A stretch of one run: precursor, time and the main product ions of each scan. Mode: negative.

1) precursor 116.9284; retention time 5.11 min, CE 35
>50%: [99.926 116.928]
5-20%: [73.029]

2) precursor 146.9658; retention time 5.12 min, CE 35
>50%: [61.988]

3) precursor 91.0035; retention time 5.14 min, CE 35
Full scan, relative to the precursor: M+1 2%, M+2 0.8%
>50%: [51.845 54.689 63.424 70.170 72.013]

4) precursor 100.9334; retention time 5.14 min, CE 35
>50%: [83.930 100.933]

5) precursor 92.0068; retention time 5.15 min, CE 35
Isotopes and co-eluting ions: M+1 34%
>50%: [59.984 77.897 81.000 87.123]

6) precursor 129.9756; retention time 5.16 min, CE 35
>50%: [61.988]
5-20%: [88.040]

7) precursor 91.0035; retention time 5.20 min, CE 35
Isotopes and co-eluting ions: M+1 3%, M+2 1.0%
>50%: [50.942 52.946 55.007 56.003 57.019 57.036 66.928 70.037 70.055 70.086 71.021 71.916 75.071 81.073 81.953 82.068 85.070]

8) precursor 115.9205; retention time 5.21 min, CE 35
>50%: [99.925 115.920]
5-20%: [52.010 97.931]

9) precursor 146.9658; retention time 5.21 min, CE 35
>50%: [61.988]

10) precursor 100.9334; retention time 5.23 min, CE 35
>50%: [51.827 52.449 54.628 57.034 61.799 72.809 73.394 79.170 83.931 85.543 93.810 100.933]

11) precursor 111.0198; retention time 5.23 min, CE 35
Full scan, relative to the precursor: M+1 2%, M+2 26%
>50%: [111.020]
20-50%: [54.203 54.765 57.417 63.065 71.779 74.566]

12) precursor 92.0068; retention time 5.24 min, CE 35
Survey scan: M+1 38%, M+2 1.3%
>50%: [54.026 62.172 77.138 78.752 79.759 86.853]

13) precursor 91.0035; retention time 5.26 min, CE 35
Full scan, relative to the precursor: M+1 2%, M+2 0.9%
>50%: [53.099 57.065 57.859 58.788 63.214]

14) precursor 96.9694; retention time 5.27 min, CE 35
>50%: [78.959 79.957]

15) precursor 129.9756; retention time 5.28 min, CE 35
>50%: [61.988]
<5%: [88.040]

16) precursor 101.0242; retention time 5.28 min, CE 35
>50%: [50.605 50.812 52.659 57.034 57.603 57.766 92.844]

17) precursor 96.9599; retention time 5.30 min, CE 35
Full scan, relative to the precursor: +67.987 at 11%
>50%: [96.960]
20-50%: [78.959 79.957]

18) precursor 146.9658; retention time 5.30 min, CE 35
>50%: [61.988]

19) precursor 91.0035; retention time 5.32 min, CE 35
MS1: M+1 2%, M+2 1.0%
>50%: [51.742 54.061 55.717 56.189 60.079 60.283 79.269]

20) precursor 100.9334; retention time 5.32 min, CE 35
>50%: [57.034 83.931 100.933]
20-50%: [78.192 79.158 98.597]

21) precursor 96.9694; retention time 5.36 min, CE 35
>50%: [78.959 79.957]

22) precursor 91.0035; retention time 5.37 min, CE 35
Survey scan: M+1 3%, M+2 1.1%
>50%: [54.292 58.583 62.287 65.281 68.103]

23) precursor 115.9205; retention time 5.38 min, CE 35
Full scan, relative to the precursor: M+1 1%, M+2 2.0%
>50%: [99.926 115.920]
5-20%: [72.045 74.024]
<5%: [97.931]

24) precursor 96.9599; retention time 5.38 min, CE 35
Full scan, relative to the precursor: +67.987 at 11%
>50%: [96.960]
20-50%: [78.959 79.957]

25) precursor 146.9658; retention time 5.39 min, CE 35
>50%: [61.988]

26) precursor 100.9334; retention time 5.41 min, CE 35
>50%: [57.034 100.933]

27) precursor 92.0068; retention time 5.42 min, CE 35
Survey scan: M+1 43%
>50%: [61.181 72.391 89.214]

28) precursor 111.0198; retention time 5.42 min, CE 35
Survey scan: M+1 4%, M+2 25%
>50%: [111.020]
5-20%: [54.370 55.717 86.410 94.722]

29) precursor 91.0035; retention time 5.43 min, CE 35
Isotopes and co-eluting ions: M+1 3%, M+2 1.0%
>50%: [55.104 58.099 58.541 69.975 73.043 89.042]

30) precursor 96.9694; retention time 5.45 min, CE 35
>50%: [78.959 79.957]

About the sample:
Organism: Homo sapiens
Instrument: Thermo Fusion Tribrid Orbitrap
Clinical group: ulcerative colitis
Material: colon biopsy
Treatment: before FMT-AID
This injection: sample source: Biopsy; factor: Pre-FMT
Study: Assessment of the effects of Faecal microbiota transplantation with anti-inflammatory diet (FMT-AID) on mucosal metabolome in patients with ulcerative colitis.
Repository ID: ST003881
